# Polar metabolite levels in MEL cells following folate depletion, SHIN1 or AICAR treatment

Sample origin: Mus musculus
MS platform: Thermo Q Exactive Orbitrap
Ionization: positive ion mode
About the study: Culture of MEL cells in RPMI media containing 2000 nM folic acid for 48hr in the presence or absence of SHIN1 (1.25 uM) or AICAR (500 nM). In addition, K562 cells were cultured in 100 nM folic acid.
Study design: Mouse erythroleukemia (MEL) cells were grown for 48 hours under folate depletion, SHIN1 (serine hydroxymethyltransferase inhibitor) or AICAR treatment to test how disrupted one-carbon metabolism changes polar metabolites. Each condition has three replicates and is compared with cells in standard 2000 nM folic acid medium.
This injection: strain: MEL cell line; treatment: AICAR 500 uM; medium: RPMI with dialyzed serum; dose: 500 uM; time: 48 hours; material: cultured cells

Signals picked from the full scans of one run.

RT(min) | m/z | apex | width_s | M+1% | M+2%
4.50 | 361.075 | 2.9e5 | 29 | - | -
4.50 | 296.098 | 2.8e5 | 9 | - | -
4.53 | 144.982 | 2.1e6 | 6 | - | -
4.53 | 167.045 | 1.9e6 | 13 | - | -
4.53 | 173.092 | 1.7e6 | 16 | - | -
4.53 | 137.035 | 1.6e6 | 13 | - | -
4.53 | 191.103 | 1.1e6 | 24 | - | -
4.53 | 86.097 | 1.1e6 | 7 | - | -
4.53 | 146.981 | 9.7e5 | 6 | - | -
4.53 | 169.061 | 8.9e5 | 13 | - | -
4.53 | 218.139 | 8.5e5 | 19 | - | -
4.53 | 263.084 | 7.2e5 | 11 | - | -
4.53 | 197.092 | 4.4e5 | 57 | - | -
4.53 | 787.604 | 4.4e5 | 10 | - | -
4.53 | 336.110 | 4.2e5 | 16 | - | -
4.53 | 290.124 | 3.6e5 | 17 | - | -
4.53 | 246.135 | 3.5e5 | 13 | - | -
4.53 | 156.066 | 3.4e5 | 17 | - | -
4.53 | 181.061 | 3.2e5 | 11 | - | -
4.53 | 253.082 | 3.1e5 | 11 | - | -
4.53 | 153.066 | 3.0e5 | 41 | - | -
4.53 | 130.061 | 2.9e5 | 16 | - | -
4.53 | 230.104 | 2.8e5 | 10 | - | -
4.53 | 214.083 | 2.7e5 | 9 | - | -
4.53 | 142.111 | 2.7e5 | 10 | - | -
4.53 | 169.097 | 2.5e5 | 6 | - | -
4.55 | 114.066 | 1.3e6 | 56 | - | -
4.55 | 189.087 | 9.4e5 | 40 | - | -
4.55 | 101.035 | 3.7e5 | 19 | - | -
4.55 | 228.098 | 3.6e5 | 13 | - | -
4.55 | 145.061 | 3.6e5 | 23 | - | -
4.55 | 205.120 | 3.5e5 | 16 | - | -
4.55 | 114.055 | 3.5e5 | 64 | - | -
4.55 | 189.051 | 3.3e5 | 9 | - | -
4.55 | 253.141 | 2.9e5 | 4 | - | -
4.55 | 143.093 | 2.6e5 | 13 | - | -
4.55 | 266.125 | 2.5e5 | 6 | - | -
4.55 | 178.071 | 2.4e5 | 7 | - | -
4.55 | 225.098 | 2.4e5 | 10 | - | -
4.58 | 94.053 | 5.5e5 | 17 | - | -
4.58 | 96.068 | 5.2e5 | 17 | - | -
4.58 | 149.095 | 4.4e5 | 21 | - | -
4.58 | 174.091 | 3.5e5 | 16 | - | -
4.58 | 71.060 | 3.2e5 | 11 | - | -
4.58 | 241.120 | 2.8e5 | 7 | - | -
4.58 | 175.072 | 2.6e5 | 23 | - | -
4.60 | 261.108 | 1.6e6 | 20 | 11 | -
4.60 | 185.056 | 5.0e5 | 31 | - | -
4.60 | 194.093 | 2.8e5 | 9 | - | -
4.60 | 446.091 | 2.5e5 | 20 | - | -
4.62 | 98.048 | 5.0e5 | 13 | - | -
4.62 | 164.101 | 3.0e5 | 10 | - | -
4.62 | 212.056 | 2.6e5 | 9 | - | -
4.62 | 212.114 | 2.4e5 | 9 | - | -
4.65 | 208.082 | 5.2e5 | 29 | - | -
4.65 | 121.076 | 2.6e5 | 19 | - | -
4.67 | 396.114 | 1.0e6 | 14 | - | -
4.67 | 366.103 | 8.2e5 | 13 | - | -
4.67 | 321.082 | 6.9e5 | 7 | - | -
4.67 | 171.029 | 6.5e5 | 14 | - | -
4.67 | 242.100 | 5.6e5 | 21 | - | -
4.67 | 248.077 | 5.5e5 | 23 | - | -
4.67 | 758.570 | 5.4e5 | 31 | - | -
4.67 | 268.103 | 5.1e5 | 7 | - | -
4.67 | 306.082 | 4.1e5 | 14 | - | -
4.67 | 113.107 | 3.8e5 | 16 | - | -
4.67 | 201.040 | 3.7e5 | 9 | - | -
4.67 | 266.068 | 3.7e5 | 4 | - | -
4.67 | 441.136 | 3.5e5 | 16 | 10 | -
4.67 | 343.049 | 3.4e5 | 11 | - | -
4.67 | 409.016 | 3.4e5 | 9 | - | -
4.67 | 273.072 | 3.0e5 | 13 | - | -
4.67 | 112.095 | 2.9e5 | 11 | - | -
4.67 | 349.001 | 2.5e5 | 16 | - | -
4.67 | 154.117 | 2.5e5 | 9 | - | -
4.67 | 358.075 | 2.5e5 | 7 | - | -
4.67 | 309.128 | 2.4e5 | 24 | - | -
4.69 | 410.110 | 2.1e6 | 10 | 13 | 9
4.69 | 261.001 | 1.6e6 | 10 | 9 | -
4.69 | 354.103 | 1.5e6 | 23 | - | -
4.69 | 344.045 | 1.4e6 | 14 | - | -
4.69 | 491.025 | 1.1e6 | 10 | 16 | 2
4.69 | 381.083 | 1.1e6 | 11 | - | -
4.69 | 387.034 | 1.1e6 | 10 | 20 | -
4.69 | 186.076 | 8.4e5 | 43 | - | -
4.69 | 447.106 | 7.6e5 | 13 | - | -
4.69 | 474.054 | 7.3e5 | 14 | - | -
4.69 | 115.039 | 6.8e5 | 11 | - | -
4.69 | 379.087 | 6.7e5 | 30 | - | -
4.69 | 359.059 | 6.5e5 | 23 | 6 | -
4.69 | 128.034 | 6.1e5 | 17 | - | -
4.69 | 370.098 | 6.1e5 | 7 | - | -
4.69 | 600.122 | 6.0e5 | 10 | - | -
4.69 | 331.066 | 5.5e5 | 10 | - | -
4.69 | 450.141 | 5.4e5 | 13 | - | -
4.69 | 349.077 | 4.9e5 | 8 | - | -
4.69 | 336.093 | 4.8e5 | 21 | - | -
4.69 | 409.114 | 4.8e5 | 13 | - | -
4.69 | 396.095 | 4.1e5 | 10 | - | -
4.69 | 303.082 | 4.0e5 | 10 | - | -
4.69 | 424.109 | 3.9e5 | 15 | - | -
4.69 | 317.098 | 3.7e5 | 25 | - | -
4.69 | 311.037 | 3.2e5 | 11 | - | -
4.69 | 490.028 | 3.2e5 | 6 | - | -
4.69 | 279.091 | 3.0e5 | 17 | - | -
4.69 | 400.066 | 2.9e5 | 27 | - | -
4.69 | 472.123 | 2.9e5 | 6 | - | -
4.69 | 747.609 | 2.8e5 | 13 | - | -
4.69 | 302.107 | 2.6e5 | 16 | - | -
4.69 | 356.119 | 2.6e5 | 23 | - | -
4.69 | 406.098 | 2.6e5 | 16 | - | -
4.72 | 124.091 | 3.3e5 | 9 | - | -
4.74 | 86.079 | 1.4e6 | 23 | - | -
4.74 | 498.127 | 9.5e5 | 11 | 21 | -
4.74 | 86.084 | 6.8e5 | 4 | - | -
4.74 | 307.114 | 6.3e5 | 17 | - | -
4.74 | 337.077 | 6.0e5 | 19 | 5 | -
4.74 | 300.069 | 3.5e5 | 21 | - | -
4.74 | 164.101 | 2.8e5 | 6 | - | -
4.74 | 484.111 | 2.8e5 | 13 | - | -
4.74 | 141.102 | 2.6e5 | 10 | - | -
4.74 | 215.067 | 2.5e5 | 14 | - | -
4.77 | 104.107 | 1.7e6 | 4 | - | -
4.77 | 245.095 | 1.4e6 | 24 | - | -
4.77 | 215.139 | 1.2e6 | 20 | - | -
4.77 | 187.072 | 8.6e5 | 41 | - | -
4.77 | 282.983 | 8.3e5 | 3 | - | -
4.77 | 171.040 | 4.6e5 | 29 | - | -
4.77 | 787.605 | 4.0e5 | 19 | - | -
4.77 | 162.998 | 3.3e5 | 29 | - | -
4.77 | 74.097 | 3.2e5 | 10 | - | -
4.77 | 527.003 | 4.1e5 | 6 | - | -
4.79 | 628.175 | 1.8e6 | 14 | - | -
4.79 | 618.148 | 1.3e6 | 16 | - | -
4.79 | 511.029 | 8.3e5 | 4 | 5 | -
4.79 | 497.033 | 6.6e5 | 19 | - | -
4.79 | 540.159 | 3.9e5 | 11 | - | -
4.79 | 733.558 | 3.6e5 | 19 | - | -
4.79 | 291.119 | 3.1e5 | 43 | - | -
4.79 | 617.151 | 2.9e5 | 11 | - | -
4.79 | 280.083 | 2.6e5 | 14 | - | -
4.84 | 398.151 | 6.6e5 | 14 | - | -
4.84 | 464.162 | 5.3e5 | 13 | - | -
4.84 | 149.060 | 4.7e5 | 14 | - | -
4.84 | 388.124 | 4.5e5 | 11 | - | -
4.84 | 250.130 | 3.9e5 | 10 | - | -
4.84 | 352.150 | 3.5e5 | 12 | 8 | -
4.84 | 290.136 | 3.5e5 | 4 | - | -
4.84 | 212.114 | 3.4e5 | 7 | - | -
4.84 | 217.109 | 3.2e5 | 14 | - | -
4.84 | 298.141 | 2.9e5 | 6 | - | -
4.84 | 299.087 | 2.8e5 | 16 | - | -
4.84 | 530.132 | 2.6e5 | 13 | - | -
4.84 | 233.151 | 2.6e5 | 23 | - | -
4.84 | 181.072 | 2.5e5 | 13 | - | -
4.86 | 152.101 | 4.2e5 | 23 | - | -
4.86 | 114.073 | 3.7e5 | 13 | - | -
4.86 | 146.081 | 3.6e5 | 11 | - | -
4.88 | 111.081 | 2.0e6 | 13 | - | -
4.88 | 378.084 | 8.1e5 | 20 | - | -
4.88 | 103.054 | 8.1e5 | 13 | - | -
4.88 | 368.100 | 7.9e5 | 15 | 7 | -
4.88 | 362.178 | 5.9e5 | 7 | - | -
4.88 | 158.090 | 5.3e5 | 14 | - | -
4.88 | 431.110 | 5.2e5 | 17 | - | -
4.88 | 347.109 | 4.7e5 | 14 | - | -
4.88 | 454.135 | 4.2e5 | 13 | - | -
4.88 | 216.087 | 3.8e5 | 44 | - | -
4.88 | 178.118 | 3.8e5 | 16 | - | -
4.88 | 629.178 | 3.3e5 | 7 | - | -
4.88 | 496.188 | 3.0e5 | 16 | 8 | -
4.88 | 131.049 | 2.9e5 | 11 | - | -
4.91 | 229.155 | 8.7e5 | 21 | - | -
4.91 | 220.045 | 6.2e5 | 32 | - | -
4.91 | 223.069 | 5.0e5 | 22 | - | -
4.91 | 90.055 | 2.6e5 | 13 | - | -
4.91 | 264.072 | 2.4e5 | 13 | - | -
4.93 | 150.076 | 1.4e6 | 30 | - | -
4.93 | 275.087 | 7.2e5 | 26 | - | -
4.93 | 176.122 | 4.7e5 | 10 | - | -
4.93 | 365.119 | 4.6e5 | 30 | - | -
4.93 | 287.124 | 4.0e5 | 22 | - | -
4.93 | 227.139 | 3.7e5 | 13 | - | -
4.93 | 174.107 | 3.5e5 | 7 | - | -
4.93 | 273.146 | 3.5e5 | 15 | - | -
4.93 | 251.125 | 3.0e5 | 3 | - | -
4.93 | 123.092 | 3.0e5 | 16 | - | -
4.93 | 100.076 | 2.7e5 | 7 | - | -
4.98 | 176.106 | 1.4e6 | 58 | - | -
4.98 | 107.061 | 1.4e6 | 10 | - | -
4.98 | 97.064 | 1.2e6 | 9 | - | -
4.98 | 86.079 | 1.2e6 | 7 | - | -
4.98 | 111.079 | 1.1e6 | 23 | - | -
4.98 | 99.079 | 9.1e5 | 9 | - | -
4.98 | 96.068 | 8.8e5 | 9 | - | -
4.98 | 124.092 | 6.8e5 | 17 | - | -
4.98 | 98.048 | 6.7e5 | 9 | - | -
4.98 | 94.053 | 6.3e5 | 12 | - | -
4.98 | 149.095 | 4.9e5 | 14 | - | -
4.98 | 99.068 | 4.4e5 | 7 | - | -
